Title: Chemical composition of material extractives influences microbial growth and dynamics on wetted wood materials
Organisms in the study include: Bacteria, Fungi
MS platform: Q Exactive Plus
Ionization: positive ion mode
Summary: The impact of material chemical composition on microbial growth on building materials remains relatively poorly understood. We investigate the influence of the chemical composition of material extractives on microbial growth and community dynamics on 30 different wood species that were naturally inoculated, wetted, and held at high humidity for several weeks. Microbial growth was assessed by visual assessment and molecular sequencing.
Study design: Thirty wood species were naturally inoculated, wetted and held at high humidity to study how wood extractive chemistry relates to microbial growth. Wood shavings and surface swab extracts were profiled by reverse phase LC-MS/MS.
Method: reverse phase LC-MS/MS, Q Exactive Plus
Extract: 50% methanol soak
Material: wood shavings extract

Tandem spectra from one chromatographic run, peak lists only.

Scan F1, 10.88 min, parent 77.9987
Peak m/z = 61.0107; 63.9333; 63.9978
relative abundance = 28; 9; 100

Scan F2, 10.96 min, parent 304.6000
Peak m/z = 75.0260; 95.0852; 245.1894; 274.2252; 286.2192; 287.2234
relative abundance = 9; 4; 5; 4; 100; 21

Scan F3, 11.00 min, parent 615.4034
Peak m/z = 56.0240; 57.9752; 94.9128; 95.0850; 110.0610; 187.1117; 216.1118; 227.2004; 294.0139; 301.2145; 313.2174; 315.1946; 316.1961; 317.2096; 368.6613; 568.7913; 584.6594
relative abundance = 5; 5; 6; 5; 7; 82; 6; 9; 7; 7; 8; 100; 12; 24; 8; 8; 7

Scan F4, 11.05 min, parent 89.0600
Peak m/z = 61.0284; 70.0650; 72.0444
relative abundance = 100; 96; 99

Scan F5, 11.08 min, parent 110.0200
Peak m/z = 72.9370; 77.9985; 83.1045; 86.9095; 87.0037; 90.9814; 98.1130; 99.0637; 100.0285; 101.0072; 102.0002; 103.0082; 104.0314; 105.0696; 106.1230
relative abundance = 45; 100; 19; 22; 47; 23; 27; 31; 30; 33; 38; 44; 50; 41; 48

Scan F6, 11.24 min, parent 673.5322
Peak m/z = 75.0261; 93.0368; 117.0730; 286.2194; 304.2295; 328.2666
relative abundance = 100; 7; 36; 22; 9; 7

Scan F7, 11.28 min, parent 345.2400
Peak m/z = 75.0259; 89.0415; 93.0365; 117.0727; 161.1321; 189.1270; 230.2110; 285.2206; 286.2189; 304.2294; 345.2415
relative abundance = 100; 4; 8; 24; 12; 12; 5; 6; 87; 37; 6

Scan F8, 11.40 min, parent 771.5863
Peak m/z = 149.0448; 167.0561; 286.2195; 328.2657; 360.2374; 361.2399
relative abundance = 49; 4; 8; 15; 100; 11

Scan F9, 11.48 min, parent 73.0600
Peak m/z = 53.6709; 54.1715; 63.7248; 66.3567; 71.0613
relative abundance = 76; 77; 77; 97; 100

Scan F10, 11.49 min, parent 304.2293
Peak m/z = 75.0259; 242.2291; 286.2188; 287.2212; 304.2295
relative abundance = 23; 9; 100; 12; 44

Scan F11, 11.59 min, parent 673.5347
Peak m/z = 75.0259; 93.0364; 117.0727; 286.2190; 304.2296; 328.2656
relative abundance = 100; 7; 33; 20; 10; 9

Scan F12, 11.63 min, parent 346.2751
Peak m/z = 75.0260; 93.0365; 117.0729; 230.2111; 242.2295; 286.2192; 287.2218; 304.2296
relative abundance = 100; 6; 16; 4; 5; 66; 7; 16

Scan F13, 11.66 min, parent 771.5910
Peak m/z = 149.0448; 286.2185; 328.2660; 360.2370; 361.2394
relative abundance = 42; 8; 14; 100; 16

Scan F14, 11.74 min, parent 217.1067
Peak m/z = 69.0698; 83.0487; 83.0856; 111.0441; 129.0699; 135.1168; 155.0701; 173.0806; 199.0967; 217.1051
relative abundance = 12; 11; 5; 25; 7; 6; 92; 67; 9; 100

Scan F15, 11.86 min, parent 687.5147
Peak m/z = 75.0259; 93.0365; 117.0724; 226.1801; 286.2201; 304.2296; 328.2637
relative abundance = 100; 5; 33; 13; 6; 4; 4

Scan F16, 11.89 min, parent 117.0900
Peak m/z = 52.9521; 59.0492; 75.0258; 87.0766
relative abundance = 5; 8; 100; 8

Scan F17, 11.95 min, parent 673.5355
Peak m/z = 75.0259; 93.0366; 117.0728; 286.2192; 304.2290; 328.2662
relative abundance = 100; 6; 35; 20; 9; 11

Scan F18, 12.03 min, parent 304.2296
Peak m/z = 75.0260; 242.2285; 248.1687; 256.7722; 268.2933; 277.0511; 286.2189; 286.2469; 287.2213; 290.9798; 295.8515; 296.9045; 299.1398; 300.8540; 304.2307
relative abundance = 24; 5; 5; 5; 9; 6; 100; 5; 11; 50; 6; 5; 21; 6; 49

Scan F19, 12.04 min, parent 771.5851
Peak m/z = 149.0447; 328.2652; 360.2375; 361.2386
relative abundance = 47; 17; 100; 12

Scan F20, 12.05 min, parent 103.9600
Peak m/z = 58.0652; 60.0807
relative abundance = 57; 100

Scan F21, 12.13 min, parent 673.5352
Peak m/z = 75.0260; 93.0367; 117.0729; 286.2192; 304.2297; 328.2663
relative abundance = 100; 5; 35; 21; 9; 10

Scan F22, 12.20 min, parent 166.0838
Peak m/z = 59.0493; 73.0647; 142.9661; 166.0837
relative abundance = 37; 100; 9; 47

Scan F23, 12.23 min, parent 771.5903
Peak m/z = 149.0448; 286.2201; 328.2671; 360.2376; 361.2401
relative abundance = 45; 5; 17; 100; 12

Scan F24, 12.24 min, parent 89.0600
Peak m/z = 70.0650; 72.0442; 78.9620
relative abundance = 100; 86; 48

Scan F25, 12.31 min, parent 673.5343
Peak m/z = 75.0260; 93.0367; 117.0729; 286.2194; 304.2299; 328.2668
relative abundance = 100; 7; 34; 19; 9; 10

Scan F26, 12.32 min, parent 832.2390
Peak m/z = 73.0467; 91.0571; 149.0446; 167.0555; 209.0113; 221.0840; 222.0839; 225.0427; 227.0225; 239.0940; 268.9782; 281.0504; 282.0522; 285.0089; 299.0608; 300.0624; 341.0154; 344.9742; 355.0688; 359.0276
relative abundance = 76; 5; 59; 8; 5; 100; 9; 26; 4; 21; 17; 76; 5; 47; 35; 4; 19; 8; 67; 14

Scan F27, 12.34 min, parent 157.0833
Peak m/z = 52.0559; 56.9426; 57.0499; 63.9540; 102.0908; 115.9641; 157.0833
relative abundance = 1; 1; 1; 2; 9; 3; 100

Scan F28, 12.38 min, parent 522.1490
Peak m/z = 96.0765; 149.0448; 158.8143; 175.9853; 221.0851; 224.8336; 262.7083; 281.0503; 299.0276; 299.0603
relative abundance = 6; 56; 9; 9; 13; 10; 12; 100; 12; 38

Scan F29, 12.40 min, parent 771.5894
Peak m/z = 75.0260; 149.0447; 167.0559; 286.2197; 328.2656; 360.2376; 361.2412
relative abundance = 4; 49; 7; 6; 15; 100; 14

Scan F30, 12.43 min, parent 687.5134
Peak m/z = 75.0260; 117.0729; 328.8611; 340.7430; 387.8833; 399.8103; 424.1346; 433.7657; 451.8353; 470.0924; 479.8357; 502.3645; 524.9361; 547.8563; 548.1815; 560.1298; 573.6095; 588.6208; 601.3107; 617.3289; 630.5308; 646.6387; 646.7489; 647.0568; 648.1934; 662.4051; 679.7623; 679.8745
relative abundance = 100; 34; 10; 10; 11; 11; 11; 10; 11; 10; 11; 12; 12; 13; 12; 12; 12; 12; 14; 13; 14; 15; 12; 12; 13; 13; 13; 16

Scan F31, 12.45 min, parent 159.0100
Peak m/z = 51.0803; 75.0260; 90.9718; 102.0910; 118.0314
relative abundance = 35; 100; 43; 92; 74

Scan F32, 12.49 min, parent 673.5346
Peak m/z = 75.0261; 93.0366; 117.0730; 286.2192; 304.2298; 328.2659
relative abundance = 100; 6; 34; 21; 10; 10

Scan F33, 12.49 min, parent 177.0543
Peak m/z = 73.0647; 74.9571; 120.0807; 149.0231
relative abundance = 7; 5; 14; 100

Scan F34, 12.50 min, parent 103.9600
Peak m/z = 60.0807; 102.0772
relative abundance = 49; 100

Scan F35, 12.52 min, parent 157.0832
Peak m/z = 57.0736; 69.0692; 102.0913; 157.0835
relative abundance = 2; 2; 4; 100

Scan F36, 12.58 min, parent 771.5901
Peak m/z = 75.0261; 149.0447; 167.0554; 286.2184; 328.2660; 360.2371; 361.2405
relative abundance = 5; 42; 5; 7; 15; 100; 13

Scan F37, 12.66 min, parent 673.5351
Peak m/z = 75.0260; 93.0365; 117.0728; 286.2189; 304.2295; 328.2659
relative abundance = 100; 5; 33; 19; 8; 9

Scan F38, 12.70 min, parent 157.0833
Peak m/z = 51.1712; 77.7292; 85.2632; 102.0909; 105.7661; 112.9277; 123.3839; 157.0834
relative abundance = 2; 3; 3; 4; 3; 3; 3; 100

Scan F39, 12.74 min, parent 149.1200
Peak m/z = 59.0494; 73.0647; 121.0282
relative abundance = 60; 100; 7

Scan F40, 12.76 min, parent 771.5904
Peak m/z = 149.0447; 167.0556; 286.2194; 328.2657; 360.2375; 361.2402
relative abundance = 45; 7; 9; 16; 100; 14

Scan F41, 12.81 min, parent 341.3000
Peak m/z = 75.0259; 79.1044; 84.0600; 94.9143; 109.1015; 117.0727; 160.0542; 301.1404
relative abundance = 100; 6; 5; 5; 8; 25; 6; 37

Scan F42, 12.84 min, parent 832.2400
Peak m/z = 73.0468; 91.0575; 149.0449; 167.0559; 209.0118; 221.0842; 222.0851; 225.0429; 227.0228; 239.0945; 268.9787; 281.0508; 282.0513; 285.0094; 299.0613; 300.0645; 326.9666; 341.0170; 344.9758; 355.0692; 356.0709; 359.0294
relative abundance = 73; 11; 60; 8; 9; 100; 8; 28; 6; 21; 22; 79; 8; 44; 38; 7; 6; 23; 11; 75; 10; 13

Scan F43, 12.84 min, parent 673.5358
Peak m/z = 75.0260; 93.0366; 117.0729; 286.2193; 304.2299; 328.2663
relative abundance = 100; 6; 35; 22; 9; 9

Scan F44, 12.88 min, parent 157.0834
Peak m/z = 63.9773; 75.0260; 79.9235; 102.0912; 157.0835
relative abundance = 3; 4; 2; 11; 100

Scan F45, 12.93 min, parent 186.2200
Peak m/z = 57.0700; 69.0447; 75.0260; 143.0632; 145.0596; 167.0997; 168.1026; 169.0965; 186.2214
relative abundance = 4; 56; 32; 37; 12; 100; 37; 5; 38

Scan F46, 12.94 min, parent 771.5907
Peak m/z = 75.0260; 149.0448; 167.0551; 286.2191; 328.2661; 360.2375; 361.2402
relative abundance = 5; 49; 6; 10; 14; 100; 13

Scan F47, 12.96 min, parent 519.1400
Peak m/z = 73.0467; 149.0447; 163.0603; 167.0551; 221.0843; 223.0640; 225.0425; 281.0507; 282.0505; 283.0311; 299.0613; 300.0623; 326.9646; 341.0181; 344.9755
relative abundance = 34; 66; 5; 9; 14; 5; 9; 100; 8; 5; 48; 5; 8; 5; 16

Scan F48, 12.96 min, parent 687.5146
Peak m/z = 75.0261; 93.0368; 117.0730; 226.1796; 286.2197; 304.2302; 328.2667
relative abundance = 100; 6; 35; 11; 15; 5; 8

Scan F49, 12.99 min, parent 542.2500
Peak m/z = 73.0468; 75.0433; 88.0068; 91.0572; 149.0237; 149.0452; 150.0452; 151.0413; 152.0435; 153.0379; 223.0819; 281.0528; 282.0520; 283.0496; 284.0497; 285.0466; 286.0486; 300.0615; 301.0598; 302.0584; 303.0572; 304.0580; 344.0182; 348.9710
relative abundance = 48; 25; 6; 7; 7; 65; 35; 74; 10; 8; 8; 12; 31; 81; 100; 60; 32; 9; 57; 47; 36; 13; 6; 9

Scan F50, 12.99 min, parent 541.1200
Peak m/z = 149.0447; 150.0445; 151.0412; 221.0844; 223.0823; 225.0610; 281.0506; 282.0511; 283.0484; 284.0489; 285.0467; 286.0492; 299.0615; 300.0611; 301.0586; 302.0595; 303.0571; 343.0142; 345.0129; 346.9730; 347.9730; 348.9716; 361.0274; 417.0347; 418.0347; 419.0329; 420.0347; 541.1198
relative abundance = 40; 15; 32; 8; 9; 6; 23; 26; 83; 44; 40; 7; 11; 14; 51; 29; 26; 7; 8; 15; 12; 15; 6; 7; 10; 23; 7; 100

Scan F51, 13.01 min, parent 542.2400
Peak m/z = 73.0466; 75.0434; 86.9357; 149.0239; 149.0449; 150.0454; 151.0415; 152.0419; 222.0850; 223.0817; 281.0508; 282.0520; 283.0481; 284.0484; 285.0464; 286.0489; 300.0630; 301.0598; 302.0592; 303.0561; 304.0561; 330.9602; 337.3750; 347.9721; 350.9648; 458.6562; 512.0818
relative abundance = 39; 9; 6; 8; 66; 46; 97; 12; 11; 12; 10; 39; 100; 100; 94; 33; 12; 40; 60; 51; 26; 9; 7; 9; 9; 8; 9
